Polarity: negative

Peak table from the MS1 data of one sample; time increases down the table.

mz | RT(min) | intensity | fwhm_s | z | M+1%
303.787 | 2.43 | 1.2e1 | 14 | - | -
296.798 | 2.43 | 6.7e0 | 7 | - | -
342.852 | 2.45 | 5.1e0 | 7 | - | -
352.842 | 2.45 | 3.0e0 | 9 | - | -
483.734 | 2.47 | 3.0e0 | 10 | - | -
340.853 | 2.48 | 1.1e1 | 6 | - | -
307.787 | 2.50 | 1.4e1 | 8 | - | -
102.940 | 2.52 | 1.5e1 | 3 | - | -
166.897 | 2.52 | 6.1e0 | 12 | - | -
270.864 | 2.57 | 9.4e0 | 6 | - | -
358.715 | 2.57 | 6.1e0 | 6 | - | -
430.794 | 2.57 | 4.1e0 | 5 | - | -
239.870 | 2.58 | 7.1e0 | 13 | - | -
148.901 | 2.60 | 1.5e1 | 19 | - | -
531.684 | 2.60 | 3.1e0 | 8 | - | -
675.637 | 2.60 | 3.0e0 | 8 | - | -
302.785 | 2.62 | 2.3e1 | 6 | - | -
401.797 | 2.62 | 8.2e0 | 5 | - | -
140.900 | 2.64 | 1.6e1 | 45 | - | -
242.867 | 2.65 | 1.1e1 | 14 | - | -
491.961 | 2.67 | 1.2e1 | 9 | - | -
530.997 | 2.70 | 7.1e0 | 8 | - | -
202.889 | 2.72 | 1.0e1 | 8 | - | -
142.897 | 2.74 | 1.4e1 | 10 | - | -
217.829 | 2.74 | 7.2e0 | 8 | - | -
144.898 | 2.75 | 2.5e1 | 12 | - | -
143.897 | 2.75 | 1.8e1 | 22 | - | -
102.932 | 2.75 | 8.1e0 | 6 | - | -
240.861 | 2.81 | 1.4e1 | 7 | - | -
300.798 | 2.81 | 1.2e1 | 10 | - | -
971.059 | 2.82 | 2.1e1 | 4 | - | -
682.922 | 2.82 | 1.9e1 | 6 | - | -
137.008 | 2.82 | 1.5e1 | 19 | - | -
103.918 | 2.87 | 6.1e0 | 7 | - | -
246.940 | 2.89 | 2.3e1 | 10 | - | -
148.896 | 2.89 | 1.3e1 | 12 | - | -
116.930 | 2.89 | 9.1e0 | 14 | - | -
115.919 | 2.89 | 7.1e0 | 12 | - | -
491.961 | 2.92 | 1.9e1 | 10 | - | -
146.939 | 2.92 | 7.1e0 | 8 | - | -
401.801 | 2.92 | 7.1e0 | 9 | - | -
190.889 | 2.94 | 9.1e0 | 8 | - | -
178.844 | 2.96 | 1.4e1 | 7 | - | -
303.783 | 2.98 | 1.2e1 | 9 | - | -
115.918 | 3.18 | 6.0e0 | 10 | - | -
144.896 | 3.25 | 2.2e1 | 8 | - | -
143.900 | 3.26 | 1.5e1 | 8 | - | -
305.791 | 3.26 | 9.2e0 | 8 | - | -
116.929 | 3.28 | 1.6e1 | 12 | - | -
302.791 | 3.30 | 2.0e1 | 8 | - | -
246.857 | 3.37 | 1.4e1 | 11 | - | -
687.913 | 3.38 | 1.2e1 | 5 | - | -
422.053 | 3.40 | 1.3e1 | 5 | - | -
246.939 | 3.42 | 1.8e1 | 8 | - | -
240.865 | 3.42 | 1.4e1 | 13 | - | -
310.780 | 3.43 | 6.5e0 | 12 | - | -
116.930 | 3.49 | 1.4e1 | 19 | - | -
184.887 | 3.49 | 1.1e1 | 11 | - | -
190.887 | 3.50 | 1.4e1 | 9 | - | -
145.898 | 3.52 | 1.3e1 | 13 | - | -
246.866 | 3.52 | 7.4e0 | 8 | - | -
143.900 | 3.55 | 1.8e1 | 11 | - | -
116.926 | 3.57 | 1.1e1 | 16 | - | -
307.794 | 3.57 | 1.0e1 | 12 | - | -
889.145 | 3.57 | 1.0e1 | 8 | - | -
307.783 | 3.59 | 1.6e1 | 8 | - | -
140.899 | 3.60 | 1.6e1 | 20 | - | -
892.657 | 3.64 | 2.2e1 | 7 | - | -
143.895 | 3.66 | 1.2e1 | 7 | - | -
246.936 | 3.67 | 2.1e1 | 11 | - | -
810.145 | 3.67 | 4.1e0 | 6 | - | -
148.901 | 3.69 | 1.1e1 | 20 | - | -
184.890 | 3.69 | 6.0e0 | 4 | - | -
892.652 | 3.89 | 2.2e1 | 7 | - | -
142.893 | 4.00 | 1.9e1 | 14 | - | -
178.844 | 4.00 | 1.5e1 | 10 | - | -
1115.186 | 4.03 | 1.2e1 | 8 | - | -
863.161 | 4.05 | 1.6e1 | 5 | - | -
246.936 | 4.06 | 2.2e1 | 12 | - | -
401.798 | 4.06 | 8.0e0 | 7 | - | -
146.900 | 4.08 | 2.3e1 | 7 | - | -
145.900 | 4.10 | 1.1e1 | 14 | - | -
144.898 | 4.12 | 1.8e1 | 7 | - | -
187.886 | 4.13 | 8.1e0 | 13 | - | -
140.901 | 4.15 | 1.4e1 | 13 | - | -
190.885 | 4.15 | 1.0e1 | 9 | - | -
143.900 | 4.17 | 1.6e1 | 10 | - | -
247.937 | 4.18 | 1.3e1 | 14 | - | -
304.785 | 4.20 | 1.5e1 | 7 | - | -
102.943 | 4.22 | 1.1e1 | 8 | - | -
860.919 | 4.30 | 2.2e1 | 9 | - | -
137.007 | 4.30 | 1.4e1 | 19 | - | -
294.138 | 4.35 | 2.4e1 | 8 | - | -
867.181 | 4.37 | 2.3e1 | 5 | - | -
148.901 | 4.37 | 1.4e1 | 5 | - | -
306.782 | 4.54 | 1.6e1 | 8 | - | -
246.937 | 4.59 | 2.2e1 | 24 | - | -
637.074 | 4.59 | 1.6e1 | 6 | - | -
307.780 | 4.61 | 8.1e0 | 6 | - | -
623.156 | 4.66 | 2.1e1 | 4 | - | -
1340.279 | 4.66 | 1.6e1 | 9 | - | -
248.940 | 4.68 | 1.8e1 | 7 | - | -
143.898 | 4.71 | 1.7e1 | 26 | - | -
716.159 | 4.76 | 2.0e1 | 7 | - | -
250.943 | 4.78 | 2.4e1 | 19 | - | -
305.784 | 4.78 | 1.3e1 | 14 | - | -
190.890 | 4.80 | 1.7e1 | 9 | - | -
116.928 | 4.81 | 2.3e1 | 52 | - | -
308.778 | 4.83 | 1.1e1 | 6 | - | -
306.777 | 4.85 | 1.4e1 | 13 | - | -
669.621 | 4.86 | 2.3e1 | 6 | - | -
145.899 | 4.86 | 1.3e1 | 14 | - | -
242.860 | 4.86 | 1.1e1 | 8 | - | -
795.302 | 4.88 | 2.0e1 | 8 | - | -
983.327 | 4.88 | 1.3e1 | 7 | - | -
240.863 | 4.88 | 1.3e1 | 6 | - | -
137.007 | 4.88 | 1.2e1 | 20 | - | -
911.367 | 4.91 | 1.6e1 | 7 | - | -
247.943 | 5.07 | 1.1e1 | 7 | - | -
705.188 | 5.08 | 1.8e1 | 5 | - | -
304.792 | 5.14 | 1.3e1 | 7 | - | -
115.918 | 5.15 | 8.1e0 | 6 | - | -
372.114 | 5.17 | 2.1e1 | 4 | - | -
250.941 | 5.19 | 2.0e1 | 12 | - | -
305.786 | 5.24 | 1.4e1 | 6 | - | -
568.016 | 5.27 | 2.4e1 | 4 | - | -
248.936 | 5.27 | 1.5e1 | 11 | - | -
534.003 | 5.29 | 2.1e1 | 9 | - | -
140.900 | 5.34 | 1.4e1 | 11 | - | -
246.935 | 5.36 | 1.8e1 | 13 | - | -
137.008 | 5.36 | 1.3e1 | 10 | - | -
176.848 | 5.37 | 1.6e1 | 8 | - | -
479.095 | 5.37 | 1.1e1 | 8 | - | -
145.900 | 5.37 | 1.1e1 | 11 | - | -
250.942 | 5.41 | 2.1e1 | 14 | - | -
102.933 | 5.41 | 1.6e1 | 8 | - | -
163.889 | 5.41 | 7.1e0 | 9 | - | -
178.843 | 5.42 | 1.6e1 | 7 | - | -
807.284 | 5.42 | 9.9e0 | 10 | - | -
762.228 | 5.42 | 8.1e0 | 7 | - | -
445.072 | 5.42 | 6.1e0 | 7 | - | -
148.901 | 5.46 | 1.1e1 | 16 | - | -
1163.425 | 5.53 | 9.7e0 | 8 | - | -
248.940 | 5.56 | 1.8e1 | 6 | - | -
1153.364 | 5.59 | 1.7e1 | 7 | - | -
790.159 | 5.61 | 1.6e1 | 8 | - | -
246.934 | 5.63 | 1.5e1 | 13 | - | -
115.923 | 5.66 | 1.1e1 | 7 | - | -
102.953 | 5.66 | 9.1e0 | 8 | - | -
217.831 | 5.68 | 1.0e1 | 7 | - | -
145.898 | 5.70 | 1.6e1 | 29 | - | -
248.944 | 5.70 | 1.6e1 | 7 | - | -
248.938 | 5.71 | 2.2e1 | 14 | - | -
902.264 | 5.71 | 7.1e0 | 11 | - | -
240.866 | 5.73 | 1.9e1 | 8 | - | -
146.937 | 5.75 | 1.5e1 | 10 | - | -
246.937 | 5.82 | 1.5e1 | 13 | - | -
100.936 | 5.82 | 1.1e1 | 10 | - | -
202.888 | 5.83 | 1.0e1 | 11 | - | -
101.966 | 5.83 | 5.1e0 | 6 | - | -
144.899 | 5.85 | 2.2e1 | 6 | - | -
102.950 | 5.85 | 1.3e1 | 8 | - | -
143.899 | 5.87 | 2.3e1 | 14 | - | -
142.899 | 5.87 | 1.2e1 | 4 | - | -
755.020 | 5.87 | 9.0e0 | 4 | - | -
271.862 | 5.87 | 4.1e0 | 6 | - | -
250.945 | 5.88 | 1.8e1 | 11 | - | -
154.948 | 5.90 | 6.1e0 | 11 | - | -
769.145 | 5.97 | 2.0e1 | 8 | - | -
992.195 | 5.99 | 2.5e1 | 4 | - | -
625.013 | 5.99 | 2.4e1 | 4 | - | -
200.892 | 6.00 | 2.3e1 | 27 | - | -
802.160 | 6.04 | 2.1e1 | 6 | - | -
140.898 | 6.05 | 1.6e1 | 8 | - | -
148.900 | 6.07 | 1.2e1 | 9 | - | -
137.008 | 6.12 | 1.4e1 | 14 | - | -
247.935 | 6.12 | 1.0e1 | 7 | - | -
100.935 | 6.12 | 8.1e0 | 6 | - | -
178.843 | 6.14 | 1.4e1 | 17 | - | -
174.870 | 6.16 | 9.1e0 | 7 | - | -
844.025 | 6.17 | 1.1e1 | 7 | - | -
742.063 | 6.19 | 1.7e1 | 7 | - | -
200.887 | 6.19 | 1.5e1 | 10 | - | -
144.897 | 6.21 | 2.0e1 | 8 | - | -
223.058 | 6.21 | 1.5e1 | 4 | - | -
248.939 | 6.22 | 2.2e1 | 7 | - | -
1091.377 | 6.22 | 1.8e1 | 8 | - | -
1177.439 | 6.22 | 1.5e1 | 4 | - | -
100.934 | 6.24 | 1.0e1 | 7 | - | -
146.937 | 6.24 | 9.1e0 | 11 | - | -
690.090 | 6.29 | 1.7e1 | 4 | - | -
841.029 | 6.29 | 1.3e1 | 5 | - | -
882.194 | 6.31 | 1.7e1 | 5 | - | -
815.196 | 6.33 | 1.9e1 | 6 | - | -
140.901 | 6.33 | 1.6e1 | 21 | - | -
304.793 | 6.33 | 1.4e1 | 19 | - | -
893.214 | 6.33 | 9.0e0 | 5 | - | -
103.918 | 6.33 | 6.4e0 | 6 | - | -
855.130 | 6.38 | 1.2e1 | 5 | - | -
174.858 | 6.38 | 7.1e0 | 5 | - | -
